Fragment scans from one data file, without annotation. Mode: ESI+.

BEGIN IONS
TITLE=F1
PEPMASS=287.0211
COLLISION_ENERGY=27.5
119.019 16
177.010 18
218.012 14
219.020 17
221.018 12
222.019 17
263.028 37
264.004 43
264.030 100
282.016 15
END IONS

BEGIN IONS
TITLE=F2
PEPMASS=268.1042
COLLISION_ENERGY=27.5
136.062 100
268.104 5
END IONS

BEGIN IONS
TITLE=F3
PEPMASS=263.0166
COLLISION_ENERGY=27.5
69.963 79
101.009 27
119.019 32
131.019 24
143.019 73
155.019 32
161.030 100
173.030 43
203.041 18
263.017 86
END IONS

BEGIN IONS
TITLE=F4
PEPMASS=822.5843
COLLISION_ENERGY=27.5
60.082 7
67.055 2
71.074 4
86.097 33
98.985 4
104.107 3
125.000 21
184.073 100
704.483 2
822.586 3
END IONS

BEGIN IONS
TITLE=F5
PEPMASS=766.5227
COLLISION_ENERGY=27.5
60.082 6
71.074 4
81.034 8
86.097 29
125.000 20
184.073 100
267.159 8
313.274 9
505.389 5
716.486 6
END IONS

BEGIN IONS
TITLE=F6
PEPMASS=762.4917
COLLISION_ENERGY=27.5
60.082 6
71.074 4
86.097 31
98.985 4
104.107 2
125.000 22
184.073 100
712.455 5
END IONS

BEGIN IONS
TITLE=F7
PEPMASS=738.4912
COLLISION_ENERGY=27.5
60.082 6
71.074 3
86.097 30
98.985 3
104.108 2
125.000 20
184.073 100
688.455 7
END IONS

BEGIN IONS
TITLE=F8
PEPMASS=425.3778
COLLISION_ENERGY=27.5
84.017 95
116.055 100
END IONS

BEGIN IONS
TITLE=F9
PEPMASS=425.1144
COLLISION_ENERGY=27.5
119.019 11
157.035 17
203.040 15
221.051 35
239.061 34
263.061 98
275.061 100
305.072 12
365.093 13
425.114 46
END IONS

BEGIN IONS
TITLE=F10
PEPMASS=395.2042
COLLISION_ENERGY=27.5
81.034 1
81.070 1
93.070 1
105.070 2
107.086 1
131.086 1
145.102 1
187.113 1
233.117 1
395.204 100
END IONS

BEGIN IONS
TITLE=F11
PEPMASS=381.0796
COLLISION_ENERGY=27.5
197.988 3
220.118 6
344.837 3
381.079 100
END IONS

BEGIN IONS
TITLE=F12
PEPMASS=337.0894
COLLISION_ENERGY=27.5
119.019 4
131.019 3
145.034 6
155.018 3
157.034 4
173.029 4
206.103 11
217.019 7
337.088 100
END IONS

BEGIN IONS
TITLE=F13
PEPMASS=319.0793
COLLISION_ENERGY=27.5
69.034 64
83.050 74
85.029 67
97.029 80
119.019 71
153.018 100
166.050 57
173.029 63
221.051 59
301.119 62
END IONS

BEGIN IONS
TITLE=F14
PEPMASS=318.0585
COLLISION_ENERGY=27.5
50.007 2
69.879 3
137.147 2
318.059 100
END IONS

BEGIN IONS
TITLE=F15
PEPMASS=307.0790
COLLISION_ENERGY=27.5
62.910 5
155.020 7
217.243 5
307.076 100
END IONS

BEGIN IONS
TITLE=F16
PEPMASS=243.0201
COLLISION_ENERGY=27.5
98.976 10
101.009 15
116.986 8
119.019 48
137.029 11
177.010 93
217.041 13
219.020 100
225.009 9
243.020 35
END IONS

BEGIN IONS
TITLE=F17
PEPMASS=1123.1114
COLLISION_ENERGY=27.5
153.018 100
195.029 59
277.034 73
303.013 98
421.019 60
439.030 65
467.025 90
485.035 72
513.030 87
531.041 73
END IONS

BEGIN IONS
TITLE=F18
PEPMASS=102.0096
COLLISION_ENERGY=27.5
56.050 20
56.966 95
57.034 9
60.045 21
60.959 100
79.019 26
84.045 11
84.081 6
85.029 46
88.024 15
END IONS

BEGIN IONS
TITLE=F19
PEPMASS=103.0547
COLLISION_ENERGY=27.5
51.024 4
53.039 28
56.966 2
57.034 2
60.959 5
77.039 5
81.034 2
85.029 4
95.050 40
103.055 100
END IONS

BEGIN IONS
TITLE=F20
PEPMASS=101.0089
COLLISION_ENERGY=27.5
55.019 62
55.055 100
56.966 16
59.050 44
59.061 17
71.014 18
73.029 94
83.050 47
85.029 20
101.009 49
END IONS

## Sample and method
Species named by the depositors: Syzygium hancei
Mass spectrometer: Q Exactive
Project: Reference metabolome of Syzygium hancei, several tissues, redundant spectra removed
